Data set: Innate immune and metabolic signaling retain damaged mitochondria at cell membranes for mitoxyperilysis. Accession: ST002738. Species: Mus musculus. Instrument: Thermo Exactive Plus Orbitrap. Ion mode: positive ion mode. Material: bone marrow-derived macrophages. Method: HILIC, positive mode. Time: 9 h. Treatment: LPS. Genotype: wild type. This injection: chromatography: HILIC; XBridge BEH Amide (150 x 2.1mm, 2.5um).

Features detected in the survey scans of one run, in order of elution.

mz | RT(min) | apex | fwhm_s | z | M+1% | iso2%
485.9146 | 14.70 | 2.6e5 | 10 | - | - | -
316.6977 | 14.70 | 2.4e5 | 12 | - | - | -
415.9759 | 14.70 | 2.3e5 | 17 | - | - | -
360.9756 | 14.74 | 2.9e6 | 19 | - | - | -
356.9815 | 14.74 | 1.9e6 | 19 | - | - | -
733.9940 | 14.74 | 1.6e6 | 19 | - | - | -
362.9727 | 14.74 | 1.3e6 | 19 | - | - | -
735.9912 | 14.74 | 1.2e6 | 19 | - | - | -
731.9969 | 14.74 | 1.2e6 | 19 | - | - | -
260.0524 | 14.74 | 9.7e5 | 12 | - | - | -
197.9726 | 14.74 | 7.3e5 | 9 | - | - | -
737.9882 | 14.74 | 6.3e5 | 19 | - | - | -
729.9996 | 14.74 | 6.2e5 | 19 | - | - | -
199.9696 | 14.74 | 6.0e5 | 19 | - | - | -
199.0010 | 14.74 | 4.1e5 | 42 | - | - | -
364.9698 | 14.74 | 2.8e5 | 17 | - | - | -
466.9823 | 14.74 | 2.7e5 | 17 | - | - | -
201.9666 | 14.74 | 2.3e5 | 14 | - | - | -
699.2428 | 14.78 | 3.3e6 | 21 | 1 | 31 | 8
248.0421 | 14.78 | 2.5e6 | 12 | - | - | -
322.0538 | 14.78 | 1.3e6 | 9 | - | - | -
250.0375 | 14.78 | 9.3e5 | 12 | - | - | -
227.9905 | 14.78 | 5.3e5 | 9 | - | - | -
170.0576 | 14.78 | 5.0e5 | 9 | - | - | -
313.1207 | 14.78 | 4.1e5 | 9 | - | - | -
219.0261 | 14.78 | 3.9e5 | 12 | - | - | -
297.9301 | 14.78 | 3.6e5 | 12 | - | - | -
333.8853 | 14.78 | 3.0e5 | 19 | - | - | -
657.2330 | 14.82 | 2.4e6 | 7 | - | - | -
353.1155 | 14.82 | 2.3e6 | 12 | 1 | 18 | -
265.0241 | 14.82 | 2.2e6 | 9 | - | - | -
221.9974 | 14.82 | 2.1e6 | 7 | - | - | -
222.0968 | 14.82 | 1.9e6 | 7 | - | - | -
192.0687 | 14.82 | 1.7e6 | 12 | - | - | -
144.0654 | 14.82 | 1.6e6 | 12 | - | - | -
263.0237 | 14.82 | 1.4e6 | 7 | - | - | -
137.0457 | 14.82 | 1.3e6 | 12 | - | - | -
133.0989 | 14.82 | 1.2e6 | 9 | - | - | -
136.0617 | 14.82 | 1.1e6 | 12 | - | - | -
168.0653 | 14.82 | 1.0e6 | 14 | - | - | -
122.0811 | 14.82 | 9.3e5 | 12 | - | - | -
85.0284 | 14.82 | 8.7e5 | 9 | - | - | -
267.0198 | 14.82 | 8.4e5 | 9 | - | - | -
225.9933 | 14.82 | 8.0e5 | 9 | - | - | -
245.0584 | 14.82 | 7.3e5 | 9 | - | - | -
176.0374 | 14.82 | 7.3e5 | 9 | - | - | -
145.0494 | 14.82 | 6.3e5 | 7 | - | - | -
115.0865 | 14.82 | 6.2e5 | 9 | - | - | -
70.0651 | 14.82 | 5.7e5 | 12 | - | - | -
225.9950 | 14.82 | 5.7e5 | 9 | - | - | -
80.0494 | 14.82 | 5.5e5 | 7 | - | - | -
174.9565 | 14.82 | 5.1e5 | 51 | - | - | -
128.0705 | 14.82 | 5.0e5 | 12 | - | - | -
116.0705 | 14.82 | 4.9e5 | 12 | - | - | -
130.0499 | 14.82 | 4.4e5 | 9 | - | - | -
158.1538 | 14.82 | 3.0e5 | 26 | - | - | -
73.0647 | 14.82 | 3.0e5 | 7 | - | - | -
139.9878 | 14.82 | 2.8e5 | 37 | - | - | -
162.0759 | 14.82 | 2.6e5 | 14 | - | - | -
158.1650 | 14.82 | 2.4e5 | 18 | - | - | -
84.0807 | 14.82 | 2.4e5 | 21 | - | - | -
249.1261 | 14.86 | 4.4e5 | 12 | - | - | -
99.5121 | 14.86 | 3.7e5 | 42 | - | - | -
132.1209 | 14.90 | 7.7e5 | 7 | - | - | -
203.0523 | 14.90 | 3.3e5 | 9 | - | - | -
244.0783 | 14.90 | 2.4e5 | 14 | - | - | -
840.3970 | 14.93 | 1.6e6 | 18 | - | - | -
898.3564 | 14.93 | 1.2e6 | 18 | - | - | -
836.4027 | 14.93 | 7.2e5 | 18 | - | - | -
894.3621 | 14.93 | 4.3e5 | 18 | - | - | -
610.5613 | 14.97 | 3.3e6 | 18 | - | - | -
494.6455 | 14.97 | 2.9e6 | 20 | - | - | -
668.5204 | 14.97 | 2.7e6 | 18 | - | - | -
187.1188 | 14.97 | 1.9e6 | 198 | - | - | -
778.4449 | 14.97 | 1.9e6 | 18 | - | - | -
842.3940 | 14.97 | 1.1e6 | 18 | - | - | -
838.3998 | 14.97 | 9.8e5 | 18 | - | - | -
660.5322 | 14.97 | 8.9e5 | 18 | - | - | -
844.3911 | 14.97 | 8.3e5 | 18 | - | - | -
121.9742 | 14.97 | 5.0e5 | 20 | - | - | -
776.4479 | 14.97 | 4.4e5 | 18 | - | - | -
790.4270 | 14.97 | 2.8e5 | 16 | - | - | -
112.1119 | 15.01 | 1.0e6 | 18 | - | - | -
80.9670 | 15.01 | 4.8e5 | 18 | - | - | -
202.0846 | 15.01 | 2.9e5 | 11 | - | - | -
215.2226 | 15.01 | 2.5e5 | 11 | - | - | -
728.4753 | 15.05 | 9.5e5 | 18 | - | - | -
896.3594 | 15.05 | 7.7e5 | 18 | - | - | -
213.1094 | 15.05 | 6.5e5 | 83 | - | - | -
726.4783 | 15.09 | 1.8e6 | 18 | - | - | -
262.1053 | 15.09 | 1.4e6 | 14 | 1 | 10 | 34
243.0728 | 15.09 | 1.1e6 | 20 | - | - | -
202.8559 | 15.09 | 9.2e5 | 20 | - | - | -
319.1628 | 15.09 | 7.9e5 | 14 | 1 | 20 | 43
718.4899 | 15.09 | 4.3e5 | 16 | - | - | -
259.1420 | 15.09 | 3.8e5 | 14 | - | - | -
781.4407 | 15.09 | 3.6e5 | 18 | - | - | -
225.2046 | 15.09 | 2.5e5 | 11 | - | - | -
662.5292 | 15.12 | 3.0e6 | 18 | - | - | -
724.4812 | 15.12 | 2.8e6 | 18 | - | - | -
436.6867 | 15.12 | 2.8e6 | 20 | - | - | -
722.4841 | 15.12 | 2.7e6 | 18 | - | - | -
786.4331 | 15.12 | 2.0e6 | 18 | - | - | -
552.6045 | 15.12 | 1.6e6 | 18 | - | - | -
602.5742 | 15.12 | 1.6e6 | 20 | - | - | -
720.4871 | 15.12 | 1.5e6 | 18 | - | - | -
670.5174 | 15.12 | 1.4e6 | 18 | - | - | -
612.5583 | 15.12 | 1.2e6 | 18 | - | - | -
544.6163 | 15.12 | 1.2e6 | 18 | - | - | -
496.6426 | 15.12 | 7.7e5 | 18 | - | - | -
788.4302 | 15.12 | 7.4e5 | 18 | - | - | -
438.6838 | 15.12 | 5.6e5 | 18 | - | - | -
554.6005 | 15.12 | 4.3e5 | 18 | - | - | -
245.0698 | 15.12 | 3.7e5 | 18 | - | - | -
168.1469 | 15.12 | 3.0e5 | 18 | - | - | -
846.3881 | 15.12 | 3.0e5 | 18 | - | - | -
550.6075 | 15.16 | 3.1e6 | 20 | - | - | -
688.5698 | 15.16 | 3.1e6 | 18 | - | - | -
260.8141 | 15.16 | 2.8e6 | 20 | - | - | -
690.5667 | 15.16 | 2.5e6 | 18 | - | - | -
746.5290 | 15.16 | 2.0e6 | 18 | - | - | -
686.5726 | 15.16 | 2.0e6 | 18 | - | - | -
748.5245 | 15.16 | 1.8e6 | 18 | - | - | -
692.5637 | 15.16 | 1.6e6 | 11 | - | - | -
634.6060 | 15.16 | 1.6e6 | 9 | - | - | -
806.4837 | 15.16 | 1.6e6 | 18 | - | - | -
804.4869 | 15.16 | 1.6e6 | 18 | - | - | -
744.5317 | 15.16 | 1.4e6 | 18 | - | - | -
750.5216 | 15.16 | 1.4e6 | 18 | - | - | -
808.4809 | 15.16 | 1.3e6 | 18 | - | - | -
626.6178 | 15.16 | 1.0e6 | 18 | - | - | -
320.7695 | 15.16 | 8.2e5 | 20 | - | - | -
684.5753 | 15.16 | 6.7e5 | 18 | - | - | -
864.4420 | 15.16 | 6.1e5 | 16 | - | - | -
185.1818 | 15.16 | 3.9e5 | 16 | - | - | -
262.8113 | 15.16 | 2.7e5 | 18 | - | - | -
632.6089 | 15.20 | 3.5e6 | 9 | - | - | -
628.6147 | 15.20 | 3.2e6 | 11 | - | - | -
231.9719 | 15.20 | 3.0e6 | 9 | - | - | -
568.6598 | 15.20 | 1.7e6 | 9 | - | - | -
576.6480 | 15.20 | 1.3e6 | 11 | - | - | -
142.9004 | 15.20 | 1.3e6 | 20 | - | - | -
518.6901 | 15.20 | 1.2e6 | 9 | - | - | -
830.5287 | 15.20 | 1.1e6 | 7 | - | - | -
460.7312 | 15.20 | 7.8e5 | 9 | - | - | -
888.4869 | 15.20 | 6.6e5 | 7 | - | - | -
832.5257 | 15.20 | 6.5e5 | 7 | - | - | -
402.7724 | 15.20 | 6.3e5 | 7 | - | - | -
264.8517 | 15.20 | 5.7e5 | 7 | - | - | -
382.7658 | 15.20 | 5.4e5 | 7 | - | - | -
752.5186 | 15.20 | 5.2e5 | 18 | - | - | -
694.5607 | 15.20 | 5.1e5 | 18 | - | - | -
440.7241 | 15.20 | 4.7e5 | 7 | - | - | -
181.0834 | 15.20 | 4.2e5 | 61 | - | - | -
442.7215 | 15.20 | 3.7e5 | 7 | - | - | -
886.4896 | 15.20 | 3.7e5 | 7 | - | - | -
322.8101 | 15.20 | 3.7e5 | 7 | - | - | -
265.9986 | 15.20 | 2.8e5 | 18 | - | - | -
380.7687 | 15.20 | 2.8e5 | 7 | - | - | -
438.7275 | 15.20 | 2.3e5 | 7 | - | - | -
319.2598 | 15.20 | 2.3e5 | 27 | - | - | -
164.9478 | 15.24 | 3.1e6 | 9 | - | - | -
338.0189 | 15.24 | 2.7e6 | 9 | - | - | -
313.9745 | 15.24 | 2.4e6 | 7 | - | - | -
232.9349 | 15.24 | 2.2e6 | 9 | - | - | -
256.0162 | 15.24 | 2.0e6 | 9 | - | - | -
277.1127 | 15.24 | 8.0e5 | 13 | - | - | -
315.9714 | 15.24 | 7.6e5 | 7 | - | - | -
255.1309 | 15.24 | 4.2e5 | 13 | - | - | -
98.0335 | 15.24 | 2.3e5 | 16 | - | - | -
476.9470 | 15.27 | 2.0e6 | 7 | - | - | -
135.0027 | 15.27 | 2.0e6 | 18 | - | - | -
172.9796 | 15.27 | 1.9e6 | 18 | - | - | -
394.9435 | 15.27 | 1.7e6 | 7 | - | - | -
558.9493 | 15.27 | 1.6e6 | 7 | - | - | -
90.9766 | 15.27 | 1.4e6 | 22 | - | - | -
388.9088 | 15.27 | 1.2e6 | 7 | - | - | -
244.0787 | 15.27 | 1.1e6 | 9 | - | - | -
177.9908 | 15.27 | 7.8e5 | 18 | - | - | -
287.9804 | 15.27 | 6.8e5 | 13 | - | - | -
336.9116 | 15.27 | 5.4e5 | 11 | - | - | -
100.1119 | 15.27 | 3.5e5 | 13 | - | - | -
358.0274 | 15.31 | 3.2e6 | 11 | 1 | 10 | -
500.9914 | 15.31 | 3.0e6 | 22 | - | - | -
418.9880 | 15.31 | 3.0e6 | 22 | - | - | -
695.9682 | 15.31 | 2.6e6 | 11 | 1 | 65 | 12
777.9704 | 15.31 | 2.4e6 | 13 | 1 | 60 | -
299.0082 | 15.31 | 2.2e6 | 16 | - | - | -
582.9939 | 15.31 | 2.0e6 | 25 | - | - | -
74.0964 | 15.31 | 1.8e6 | 47 | - | - | -
336.9850 | 15.31 | 1.7e6 | 22 | - | - | -
819.4745 | 15.31 | 1.1e6 | 11 | 1 | 62 | -
522.0340 | 15.31 | 1.0e6 | 13 | - | - | -
737.4718 | 15.31 | 9.3e5 | 13 | 1 | 64 | -
604.0365 | 15.31 | 9.3e5 | 13 | - | - | -
440.0305 | 15.31 | 8.0e5 | 11 | - | - | -
176.0657 | 15.31 | 6.4e5 | 27 | - | - | -
463.0145 | 15.31 | 6.3e5 | 16 | - | - | -
341.9961 | 15.31 | 6.3e5 | 16 | - | - | -
276.0245 | 15.31 | 6.2e5 | 13 | - | - | -
655.4693 | 15.31 | 5.9e5 | 11 | - | - | -
188.0541 | 15.31 | 5.4e5 | 25 | - | - | -
808.9473 | 15.31 | 4.8e5 | 7 | - | - | -
340.0708 | 15.31 | 3.9e5 | 29 | - | - | -
225.0341 | 15.31 | 3.9e5 | 9 | - | - | -
686.0376 | 15.31 | 3.8e5 | 13 | - | - | -
849.4516 | 15.31 | 3.7e5 | 11 | 2 | 91 | -
208.1905 | 15.31 | 3.5e5 | 16 | - | - | -
363.0007 | 15.31 | 2.7e5 | 7 | - | - | -
207.0989 | 15.31 | 2.3e5 | 29 | - | - | -
748.9911 | 15.35 | 3.3e6 | 18 | 1 | 42 | -
278.9531 | 15.35 | 2.0e6 | 56 | - | - | -
155.9741 | 15.35 | 1.7e6 | 54 | - | - | -
664.9966 | 15.35 | 1.5e6 | 25 | 1 | 20 | -
859.9733 | 15.35 | 1.4e6 | 16 | - | - | -
778.4724 | 15.35 | 9.5e5 | 13 | 2 | 149 | -
696.4701 | 15.35 | 6.9e5 | 11 | - | - | -
626.4899 | 15.35 | 5.0e5 | 13 | 2 | 115 | -
146.9802 | 15.35 | 4.1e5 | 11 | - | - | -
152.9483 | 15.35 | 3.8e5 | 18 | - | - | -
196.9506 | 15.35 | 3.8e5 | 36 | - | - | -
157.9745 | 15.35 | 3.4e5 | 18 | - | - | -
741.9852 | 15.35 | 3.4e5 | 11 | - | - | -
576.9671 | 15.35 | 2.7e5 | 13 | - | - | -
157.0835 | 15.35 | 2.6e5 | 34 | - | - | -
707.9907 | 15.38 | 3.0e6 | 18 | 1 | 43 | -
830.9950 | 15.38 | 2.9e6 | 20 | 2 | 60 | -
360.9559 | 15.38 | 2.0e6 | 45 | 1 | 10 | 24
666.9900 | 15.38 | 1.8e6 | 18 | 2 | 54 | -
625.9879 | 15.38 | 1.6e6 | 18 | 1 | 37 | -
872.4973 | 15.38 | 1.5e6 | 16 | 2 | 100 | -
749.4928 | 15.38 | 1.3e6 | 16 | 2 | 107 | -
746.9990 | 15.38 | 1.1e6 | 20 | 1 | 19 | -
144.9820 | 15.38 | 6.2e5 | 31 | - | - | -
329.1051 | 15.38 | 5.9e5 | 9 | - | - | -
861.4740 | 15.38 | 5.9e5 | 16 | - | - | -
372.1108 | 15.38 | 5.7e5 | 9 | - | - | -
113.9636 | 15.38 | 4.7e5 | 45 | - | - | -
836.0069 | 15.38 | 3.7e5 | 9 | - | - | -
199.0011 | 15.38 | 3.4e5 | 11 | - | - | -
284.9714 | 15.38 | 3.3e5 | 13 | - | - | -
280.9532 | 15.38 | 3.3e5 | 11 | - | - | -
795.0072 | 15.38 | 2.9e5 | 13 | - | - | -
768.0403 | 15.38 | 2.9e5 | 13 | - | - | -
284.9928 | 15.38 | 2.7e5 | 16 | - | - | -
536.1176 | 15.38 | 2.2e5 | 11 | - | - | -
183.0991 | 15.42 | 3.2e6 | 189 | - | - | -
871.9956 | 15.42 | 2.9e6 | 18 | 1 | 51 | -
720.5146 | 15.42 | 1.3e6 | 18 | - | - | -
688.9668 | 15.42 | 8.4e5 | 43 | - | - | -
584.9869 | 15.42 | 7.5e5 | 16 | 1 | 57 | -
268.8830 | 15.42 | 6.0e5 | 16 | - | - | -
419.9915 | 15.42 | 3.9e5 | 18 | - | - | -
271.9723 | 15.42 | 3.5e5 | 29 | - | - | -
128.9533 | 15.42 | 3.4e5 | 45 | - | - | -
173.9847 | 15.42 | 3.3e5 | 22 | - | - | -
877.0091 | 15.42 | 3.3e5 | 11 | - | - | -
154.9901 | 15.42 | 3.2e5 | 51 | - | - | -
720.0129 | 15.46 | 3.4e6 | 18 | - | - | -
802.5171 | 15.46 | 2.5e6 | 18 | - | - | -
884.5198 | 15.46 | 2.2e6 | 18 | - | - | -
843.5179 | 15.46 | 2.1e6 | 18 | - | - | -
524.9624 | 15.46 | 1.8e6 | 43 | 1 | 17 | 21
146.0187 | 15.46 | 1.5e6 | 63 | - | - | -
390.1101 | 15.46 | 1.4e6 | 11 | - | - | -
472.1134 | 15.46 | 1.3e6 | 9 | - | - | -
554.1159 | 15.46 | 7.9e5 | 9 | - | - | -
64.0159 | 15.46 | 4.8e5 | 54 | - | - | -
501.9949 | 15.46 | 4.4e5 | 18 | - | - | -
823.9869 | 15.46 | 3.1e5 | 16 | - | - | -
636.9741 | 15.46 | 2.6e5 | 9 | - | - | -
209.0781 | 15.46 | 2.4e5 | 70 | - | - | -
292.9589 | 15.46 | 2.4e5 | 9 | - | - | -
268.9511 | 15.46 | 2.4e5 | 34 | - | - | -
664.9226 | 15.46 | 2.3e5 | 11 | - | - | -
442.9590 | 15.50 | 1.4e6 | 25 | - | - | -
233.0868 | 15.50 | 1.3e6 | 9 | - | - | -
427.1030 | 15.50 | 1.2e6 | 9 | - | - | -
606.9650 | 15.50 | 1.1e6 | 54 | - | - | -
509.1064 | 15.50 | 9.4e5 | 9 | - | - | -
197.0006 | 15.50 | 8.5e5 | 47 | - | - | -
315.0895 | 15.50 | 7.5e5 | 9 | - | - | -
397.0922 | 15.50 | 7.1e5 | 9 | - | - | -
518.0145 | 15.50 | 6.9e5 | 18 | - | - | -
832.4961 | 15.50 | 6.3e5 | 18 | - | - | -
91.6222 | 15.50 | 6.3e5 | 11 | - | - | -
643.1009 | 15.50 | 5.5e5 | 7 | - | - | -
852.9712 | 15.50 | 4.5e5 | 40 | - | - | -
584.0201 | 15.50 | 3.2e5 | 16 | - | - | -
830.0050 | 15.50 | 2.8e5 | 13 | - | - | -
595.9735 | 15.50 | 2.4e5 | 11 | - | - | -
263.0973 | 15.53 | 2.4e6 | 9 | - | - | -
241.1154 | 15.53 | 2.3e6 | 11 | - | - | -
345.0999 | 15.53 | 2.2e6 | 11 | - | - | -
761.5151 | 15.53 | 1.8e6 | 18 | - | - | -
193.1310 | 15.53 | 1.4e6 | 177 | - | - | -
591.1090 | 15.53 | 9.2e5 | 9 | - | - | -
789.5424 | 15.53 | 9.2e5 | 13 | 2 | 51 | -
209.1145 | 15.53 | 7.8e5 | 171 | - | - | -
269.1133 | 15.53 | 7.2e5 | 40 | - | - | -
420.0141 | 15.53 | 6.0e5 | 18 | - | - | -
707.5401 | 15.53 | 5.9e5 | 18 | - | - | -
794.0275 | 15.53 | 5.5e5 | 9 | - | - | -
338.0112 | 15.53 | 5.0e5 | 18 | - | - | -
559.0746 | 15.53 | 3.4e5 | 11 | - | - | -
184.1025 | 15.53 | 3.1e5 | 54 | - | - | -
301.1401 | 15.53 | 2.7e5 | 20 | - | - | -
873.5317 | 15.53 | 2.6e5 | 20 | - | - | -
383.1131 | 15.57 | 2.9e6 | 11 | - | - | -
629.1212 | 15.57 | 1.2e6 | 11 | - | - | -
547.1200 | 15.57 | 1.1e6 | 9 | - | - | -
748.5406 | 15.57 | 1.1e6 | 11 | - | - | -
302.0109 | 15.57 | 1.0e6 | 13 | - | - | -
118.0861 | 15.57 | 1.0e6 | 11 | - | - | -
548.0205 | 15.57 | 1.0e6 | 11 | - | - | -
830.5447 | 15.57 | 9.2e5 | 11 | 2 | 65 | -
301.1101 | 15.57 | 8.8e5 | 9 | - | - | -
256.0086 | 15.57 | 8.3e5 | 18 | - | - | -
313.0659 | 15.57 | 8.3e5 | 13 | - | - | -
225.1206 | 15.57 | 7.9e5 | 13 | - | - | -
871.5451 | 15.57 | 7.6e5 | 16 | 2 | 59 | -
466.0170 | 15.57 | 7.3e5 | 13 | - | - | -
630.0223 | 15.57 | 6.9e5 | 11 | - | - | -
712.0247 | 15.57 | 6.9e5 | 11 | - | - | -
477.0722 | 15.57 | 6.8e5 | 13 | - | - | -
791.5293 | 15.57 | 6.5e5 | 9 | - | - | -
465.1163 | 15.57 | 6.5e5 | 9 | - | - | -
740.0430 | 15.57 | 6.2e5 | 18 | - | - | -
384.0140 | 15.57 | 5.6e5 | 11 | - | - | -
411.1080 | 15.57 | 5.5e5 | 9 | - | - | -
818.5219 | 15.57 | 5.1e5 | 11 | - | - | -
711.1240 | 15.57 | 5.1e5 | 11 | - | - | -
832.5311 | 15.57 | 4.2e5 | 20 | - | - | -
290.1081 | 15.57 | 4.0e5 | 16 | - | - | -
575.1144 | 15.57 | 3.6e5 | 16 | - | - | -
582.0197 | 15.57 | 3.5e5 | 11 | - | - | -
82.0262 | 15.57 | 3.1e5 | 65 | - | - | -
859.5218 | 15.57 | 3.1e5 | 13 | - | - | -
258.0039 | 15.57 | 3.1e5 | 16 | - | - | -
493.1115 | 15.57 | 2.9e5 | 7 | - | - | -
576.0380 | 15.57 | 2.7e5 | 16 | - | - | -
304.0080 | 15.57 | 2.6e5 | 13 | - | - | -
395.0688 | 15.57 | 2.6e5 | 11 | - | - | -
550.0179 | 15.57 | 2.5e5 | 9 | - | - | -
227.1250 | 15.57 | 2.2e5 | 16 | - | - | -
494.0355 | 15.61 | 1.7e6 | 20 | 1 | 16 | -
472.0533 | 15.61 | 1.4e6 | 18 | - | - | -
248.0263 | 15.61 | 1.3e6 | 18 | - | - | -
636.0586 | 15.61 | 1.3e6 | 18 | - | - | -
247.1024 | 15.61 | 1.1e6 | 9 | - | - | -
234.0266 | 15.61 | 1.0e6 | 16 | - | - | -
554.0557 | 15.61 | 7.5e5 | 18 | - | - | -
822.0427 | 15.61 | 7.0e5 | 13 | - | - | -
822.4896 | 15.61 | 6.1e5 | 11 | 1 | 62 | -
72.0807 | 15.61 | 5.9e5 | 16 | - | - | -
377.0609 | 15.61 | 5.4e5 | 9 | - | - | -
718.0608 | 15.61 | 5.4e5 | 18 | - | - | -
312.0397 | 15.61 | 4.4e5 | 16 | - | - | -
800.0633 | 15.61 | 3.5e5 | 16 | - | - | -
254.0081 | 15.61 | 3.3e5 | 11 | - | - | -
236.0221 | 15.61 | 3.0e5 | 18 | - | - | -
502.0174 | 15.61 | 3.0e5 | 13 | - | - | -
447.1080 | 15.61 | 2.6e5 | 9 | - | - | -
555.0543 | 15.64 | 3.4e6 | 9 | - | - | -
473.0517 | 15.64 | 3.0e6 | 9 | - | - | -
555.9553 | 15.64 | 2.8e6 | 9 | - | - | -
309.0459 | 15.64 | 2.8e6 | 9 | - | - | -
891.0009 | 15.64 | 2.6e6 | 7 | - | - | -
709.9857 | 15.64 | 2.5e6 | 7 | - | - | -
308.0472 | 15.64 | 2.1e6 | 18 | - | - | -
793.5104 | 15.64 | 2.1e6 | 11 | 1 | 14 | -
309.9466 | 15.64 | 2.0e6 | 9 | - | - | -
719.0599 | 15.64 | 1.9e6 | 9 | 1 | 20 | -
473.9529 | 15.64 | 1.9e6 | 9 | - | - | -
785.0054 | 15.64 | 1.8e6 | 9 | - | - | -
801.0623 | 15.64 | 1.7e6 | 9 | - | - | -
637.9578 | 15.64 | 1.6e6 | 9 | - | - | -
391.9496 | 15.64 | 1.6e6 | 9 | - | - | -
126.0218 | 15.64 | 1.5e6 | 9 | - | - | -
719.9606 | 15.64 | 1.4e6 | 11 | - | - | -
149.9996 | 15.64 | 1.4e6 | 9 | - | - | -
702.0502 | 15.64 | 1.3e6 | 9 | - | - | -
801.9631 | 15.64 | 1.3e6 | 11 | - | - | -
867.0080 | 15.64 | 1.2e6 | 9 | - | - | -
670.5078 | 15.64 | 1.2e6 | 11 | - | - | -
791.9879 | 15.64 | 1.1e6 | 13 | - | - | -
557.9522 | 15.64 | 8.6e5 | 9 | - | - | -
883.9659 | 15.64 | 7.8e5 | 9 | - | - | -
883.0651 | 15.64 | 7.4e5 | 9 | - | - | -
393.9466 | 15.64 | 6.9e5 | 9 | - | - | -
863.4903 | 15.64 | 6.1e5 | 11 | - | - | -
412.0322 | 15.64 | 5.9e5 | 18 | - | - | -
873.9920 | 15.64 | 5.7e5 | 16 | - | - | -
658.0408 | 15.64 | 5.7e5 | 25 | - | - | -
639.9547 | 15.64 | 5.5e5 | 9 | - | - | -
740.4877 | 15.64 | 5.5e5 | 11 | - | - | -
475.9499 | 15.64 | 5.5e5 | 9 | - | - | -
826.5092 | 15.64 | 5.4e5 | 7 | - | - | -
311.9437 | 15.64 | 4.7e5 | 9 | - | - | -
781.0374 | 15.64 | 4.2e5 | 9 | - | - | -
